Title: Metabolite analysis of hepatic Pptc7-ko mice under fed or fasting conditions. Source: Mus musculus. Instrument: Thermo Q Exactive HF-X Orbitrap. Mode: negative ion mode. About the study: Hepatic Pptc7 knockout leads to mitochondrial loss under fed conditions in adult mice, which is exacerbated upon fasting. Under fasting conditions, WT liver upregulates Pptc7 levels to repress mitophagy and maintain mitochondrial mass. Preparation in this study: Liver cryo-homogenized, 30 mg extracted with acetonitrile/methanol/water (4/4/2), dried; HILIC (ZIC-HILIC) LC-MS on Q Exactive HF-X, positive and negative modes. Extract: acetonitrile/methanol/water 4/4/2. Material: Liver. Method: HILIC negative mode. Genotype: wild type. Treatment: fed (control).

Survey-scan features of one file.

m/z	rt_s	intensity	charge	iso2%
456.843	140	1.1e6	1	-
534.819	140	9.7e5	1	-
374.948	140	7.7e5	-	-
414.887	141	2.0e6	1	16
97.003	141	1.6e6	-	-
112.014	141	1.3e6	-	-
396.876	141	1.0e6	-	-
229.035	141	7.3e5	-	-
328.115	141	6.6e5	-	-
330.901	141	6.5e5	-	-
254.906	141	2.3e6	-	-
474.853	141	2.1e6	1	22
375.894	141	1.7e6	-	-
92.024	141	6.4e5	-	-
336.964	141	6.1e5	-	-
450.835	141	6.0e5	-	-
147.029	142	4.5e6	-	-
332.884	142	2.5e6	1	20
172.036	142	1.2e6	-	-
376.890	142	9.5e5	-	-
732.731	142	6.2e5	1	-
314.873	142	3.0e6	-	-
196.090	142	1.6e6	1	-
267.093	142	1.1e6	-	-
119.975	143	3.2e6	-	-
135.043	143	1.5e6	-	-
142.014	143	1.1e6	-	-
135.050	144	4.4e6	-	-
167.979	144	1.1e6	-	-
276.943	144	8.0e5	-	-
654.808	144	6.9e5	1	-
514.071	144	6.7e5	-	-
91.029	144	1.1e6	-	-
198.061	145	1.0e6	-	-
237.033	145	6.6e5	-	-
210.060	145	1.7e6	-	-
133.946	145	1.0e6	-	-
155.873	145	7.1e5	-	-
515.054	145	6.5e5	-	-
172.809	145	6.3e5	-	-
513.528	146	1.4e6	1	-
515.030	146	9.6e5	1	-
134.145	146	6.6e5	-	-
91.029	146	1.2e6	-	-
122.975	147	4.0e6	-	-
122.975	149	4.3e6	-	-
596.288	149	4.1e6	1	6
171.042	149	2.6e6	-	-
599.262	149	1.2e6	1	-
173.039	149	9.7e5	-	-
127.896	149	8.9e5	-	-
293.042	149	7.1e5	-	-
218.996	150	1.3e6	-	-
290.068	150	8.2e5	-	-
160.867	150	7.4e5	-	-
125.899	151	2.4e6	-	-
149.904	151	6.3e5	-	-
132.867	152	1.3e6	-	-
119.946	152	1.2e6	-	-
134.864	152	8.8e5	-	-
210.931	152	7.7e5	-	-
122.975	153	4.3e6	-	-
500.268	153	1.9e6	-	-
213.037	153	1.7e6	-	-
295.041	153	8.1e5	-	-
131.034	153	4.3e6	-	-
208.934	153	2.0e6	-	-
85.003	154	2.1e6	-	-
116.971	154	8.9e5	-	-
158.870	154	7.8e5	-	-
116.927	154	3.1e6	-	-
361.202	155	9.3e5	-	-
112.998	158	9.4e5	-	-
556.276	158	7.2e5	-	-
202.071	158	5.9e5	-	-
206.959	159	6.4e5	-	-
135.970	160	2.9e6	-	-
116.024	160	1.7e6	-	-
199.058	160	5.9e5	-	-
555.272	160	2.2e6	-	-
202.033	160	7.6e5	-	-
163.017	163	3.7e6	1	-
186.113	164	1.0e6	-	-
136.006	165	2.6e6	-	-
595.274	165	1.1e6	-	-
629.333	165	7.0e5	-	-
530.279	165	6.7e5	-	-
91.029	166	1.1e6	-	-
122.975	167	4.7e6	-	-
225.097	167	6.7e5	-	-
244.897	168	3.2e6	-	-
515.269	169	8.5e5	-	-
185.006	169	6.7e5	-	-
119.975	169	2.5e6	-	-
276.969	169	1.5e6	-	-
509.288	169	8.1e5	1	-
594.272	170	3.9e6	-	-
385.223	170	2.7e6	-	-
165.076	170	7.6e5	-	-
128.009	171	7.4e5	-	-
135.970	172	3.2e6	-	-
85.003	172	2.0e6	-	-
386.226	175	5.9e5	-	-
92.024	176	1.8e6	-	-
507.273	176	9.0e5	-	-
149.944	176	7.8e5	-	-
516.280	176	7.2e5	-	-
154.875	178	6.1e5	-	-
157.012	178	8.7e5	-	-
85.003	181	2.0e6	-	-
91.029	182	1.3e6	-	-
103.956	183	5.9e5	-	-
347.073	184	2.5e6	1	-
371.207	184	1.7e6	1	-
175.024	184	9.3e5	-	-
510.253	184	6.3e5	-	-
135.970	184	3.0e6	-	-
111.019	184	2.3e6	-	-
201.113	184	7.1e5	-	-
134.928	186	7.4e5	-	-
135.131	186	6.4e5	-	-
91.029	187	1.1e6	-	-
171.051	188	6.7e5	-	-
220.008	188	1.6e6	-	-
217.034	189	2.3e6	-	-
299.037	189	7.6e5	-	-
136.027	190	1.2e6	-	-
92.024	191	3.3e6	-	-
379.100	191	3.0e6	1	-
293.051	191	9.4e5	-	-
197.989	193	1.2e6	-	-
401.082	193	9.9e5	-	-
93.008	193	1.3e6	-	-
91.029	193	1.0e6	-	-
122.024	194	6.7e5	-	-
135.970	195	3.1e6	-	-
111.019	195	2.8e6	-	-
509.113	196	6.9e5	-	-
347.047	196	6.1e5	-	-
152.034	198	1.1e6	-	-
110.024	198	4.3e6	1	-
82.029	198	1.3e6	-	-
303.029	198	1.2e6	-	-
140.034	198	9.7e5	-	-
86.955	198	6.8e5	-	-
242.815	198	5.9e5	-	-
87.060	198	5.9e5	-	-
303.083	199	5.6e6	1	-
325.065	199	5.5e6	1	-
331.078	199	4.0e6	-	-
103.039	199	2.4e6	-	-
115.039	199	2.0e6	-	-
279.039	199	2.0e6	-	-
487.132	199	1.7e6	-	-
200.056	199	1.6e6	-	-
333.094	199	8.4e5	-	-
458.983	199	7.4e5	1	-
281.036	199	6.9e5	-	-
462.955	199	6.4e5	-	-
407.068	199	5.9e5	-	-
245.077	201	2.1e6	-	-
85.003	201	2.0e6	-	-
91.029	201	1.3e6	-	-
250.036	202	7.9e5	-	-
253.093	202	7.7e5	-	-
115.039	204	2.2e6	-	-
91.029	204	1.1e6	-	-
148.906	204	1.1e6	-	-
260.974	204	9.9e5	-	-
171.986	206	1.6e6	-	-
85.003	207	1.9e6	-	-
112.051	207	1.8e6	-	-
169.011	209	2.0e6	-	-
91.029	210	1.1e6	-	-
255.089	212	8.1e5	-	-
149.045	212	6.9e5	-	-
168.015	212	9.7e5	-	-
209.066	212	6.8e5	-	-
112.051	213	2.1e6	-	-
117.928	213	7.3e5	-	-
222.026	214	8.9e5	-	-
116.928	215	5.5e6	-	-
91.029	215	1.1e6	-	-
85.003	215	2.2e6	-	-
164.057	215	9.9e5	-	-
115.039	216	2.7e6	-	-
215.023	216	1.7e6	-	-
631.349	216	7.7e5	-	-
516.288	217	3.0e6	-	-
313.931	217	1.4e6	-	-
517.284	217	8.7e5	-	-
337.236	217	9.5e5	-	-
141.989	217	7.2e5	-	-
332.073	217	6.6e5	-	-
96.959	219	1.7e6	-	-
142.981	220	1.4e6	-	-
91.029	221	1.1e6	-	-
122.975	224	1.7e6	-	-
233.153	224	6.5e5	-	-
148.906	225	9.1e5	-	-
